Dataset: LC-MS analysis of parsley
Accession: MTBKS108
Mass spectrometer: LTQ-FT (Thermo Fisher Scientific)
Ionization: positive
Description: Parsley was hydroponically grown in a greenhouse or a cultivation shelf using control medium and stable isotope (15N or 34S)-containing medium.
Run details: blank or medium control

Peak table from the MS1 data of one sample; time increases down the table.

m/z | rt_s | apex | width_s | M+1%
614.3232 | 5968 | 3.6e4 | 29 | -
552.8914 | 5968 | 3.1e4 | 36 | -
789.8285 | 5968 | 1.7e4 | 13 | -
691.1107 | 5980 | 2.8e4 | 38 | -
552.8936 | 5985 | 2.6e4 | 29 | -
614.3358 | 5989 | 3.1e4 | 6 | -
667.6071 | 5997 | 5.7e4 | 99 | -
691.1005 | 5999 | 2.9e4 | 23 | -
552.8797 | 6001 | 3.0e4 | 27 | -
640.5696 | 6003 | 5.0e4 | 56 | -
502.6344 | 6005 | 2.9e4 | 41 | -
644.5914 | 6005 | 2.1e4 | 134 | -
282.2791 | 6007 | 8.0e4 | 27 | 19
327.2714 | 6007 | 4.5e4 | 97 | 28
614.3410 | 6007 | 2.2e4 | 16 | -
763.5178 | 6007 | 1.9e4 | 71 | 63
496.4208 | 6007 | 1.8e4 | 18 | -
639.5568 | 6009 | 9.0e4 | 229 | -
641.5730 | 6009 | 3.4e4 | 35 | -
552.9091 | 6009 | 2.8e4 | 16 | -
253.0855 | 6009 | 2.5e4 | 31 | -
614.3306 | 6011 | 6.3e4 | 10 | -
691.1196 | 6011 | 5.2e4 | 27 | -
328.2846 | 6011 | 4.7e4 | 51 | 26
502.6401 | 6011 | 3.5e4 | 10 | -
789.8469 | 6011 | 2.7e4 | 12 | -
878.6424 | 6011 | 2.6e4 | 20 | -
1382.1950 | 6011 | 2.5e4 | 25 | -
473.3450 | 6011 | 2.2e4 | 14 | -
1105.7691 | 6011 | 2.1e4 | 25 | -
460.7506 | 6011 | 2.1e4 | 16 | -
921.4820 | 6011 | 2.1e4 | 21 | -
368.6027 | 6011 | 2.0e4 | 20 | -
691.1113 | 6015 | 4.7e4 | 24 | -
253.0859 | 6017 | 5.5e4 | 22 | 18
789.8154 | 6019 | 2.0e4 | 10 | -
614.4840 | 6019 | 2.0e4 | 28 | -
368.5837 | 6025 | 2.1e4 | 17 | -
552.8601 | 6025 | 2.0e4 | 6 | -
834.6157 | 6028 | 5.0e4 | 36 | 51
327.2713 | 6028 | 4.2e4 | 16 | 26
282.2791 | 6028 | 4.2e4 | 37 | -
552.8967 | 6030 | 4.0e4 | 45 | -
552.8875 | 6032 | 5.6e4 | 28 | -
502.6271 | 6032 | 3.7e4 | 28 | -
789.8294 | 6032 | 2.9e4 | 18 | -
1382.1624 | 6032 | 2.8e4 | 20 | -
1105.7471 | 6032 | 2.4e4 | 44 | -
921.4618 | 6032 | 2.2e4 | 20 | -
394.9239 | 6032 | 2.2e4 | 48 | -
368.5960 | 6032 | 2.0e4 | 48 | -
691.1021 | 6034 | 5.2e4 | 10 | -
1122.3601 | 6034 | 3.3e4 | 303 | -
344.3158 | 6034 | 2.4e4 | 8 | -
658.5102 | 6036 | 3.5e4 | 33 | 30
614.2932 | 6037 | 5.8e4 | 28 | -
790.5894 | 6037 | 5.6e4 | 30 | 43
502.6059 | 6037 | 3.3e4 | 28 | -
1105.7053 | 6037 | 2.7e4 | 10 | -
552.8664 | 6039 | 5.3e4 | 8 | -
691.0781 | 6039 | 5.1e4 | 6 | -
344.3159 | 6039 | 4.4e4 | 12 | 21
1382.1263 | 6039 | 2.6e4 | 16 | -
552.8548 | 6039 | 2.2e4 | 16 | -
502.5981 | 6039 | 2.2e4 | 12 | -
394.9044 | 6039 | 1.8e4 | 8 | -
614.3138 | 6043 | 6.1e4 | 12 | -
614.4841 | 6043 | 5.0e4 | 31 | 35
253.0859 | 6043 | 3.4e4 | 18 | -
746.5634 | 6043 | 2.7e4 | 24 | 54
614.3367 | 6048 | 3.1e4 | 8 | -
552.9037 | 6048 | 2.5e4 | 10 | -
619.4390 | 6048 | 2.2e4 | 16 | -
1348.9190 | 6048 | 2.0e4 | 81 | -
327.2714 | 6050 | 4.2e4 | 25 | -
407.2792 | 6050 | 1.8e4 | 17 | -
552.8765 | 6052 | 5.9e4 | 42 | -
691.0848 | 6052 | 4.9e4 | 28 | -
789.8078 | 6052 | 3.0e4 | 46 | -
394.9104 | 6052 | 2.0e4 | 28 | -
425.2924 | 6052 | 1.8e4 | 40 | -
680.4809 | 6054 | 4.0e4 | 158 | -
598.4891 | 6054 | 1.8e4 | 40 | -
460.7265 | 6054 | 1.7e4 | 31 | -
570.4578 | 6056 | 7.7e4 | 21 | 33
552.8619 | 6056 | 3.8e4 | 10 | -
482.4052 | 6056 | 2.7e4 | 25 | -
584.4736 | 6056 | 2.0e4 | 16 | -
394.9058 | 6056 | 1.9e4 | 10 | -
253.0859 | 6058 | 4.1e4 | 20 | -
518.8377 | 6058 | 2.7e4 | 301 | -
575.4134 | 6058 | 2.7e4 | 16 | -
328.2846 | 6058 | 2.5e4 | 22 | -
427.3782 | 6058 | 2.2e4 | 39 | 26
1127.6379 | 6060 | 3.3e4 | 303 | -
502.6165 | 6060 | 3.3e4 | 34 | -
336.3261 | 6060 | 3.0e4 | 29 | 29
932.7646 | 6060 | 2.3e4 | 28 | 36
421.3523 | 6060 | 2.1e4 | 18 | -
690.4426 | 6060 | 1.9e4 | 29 | -
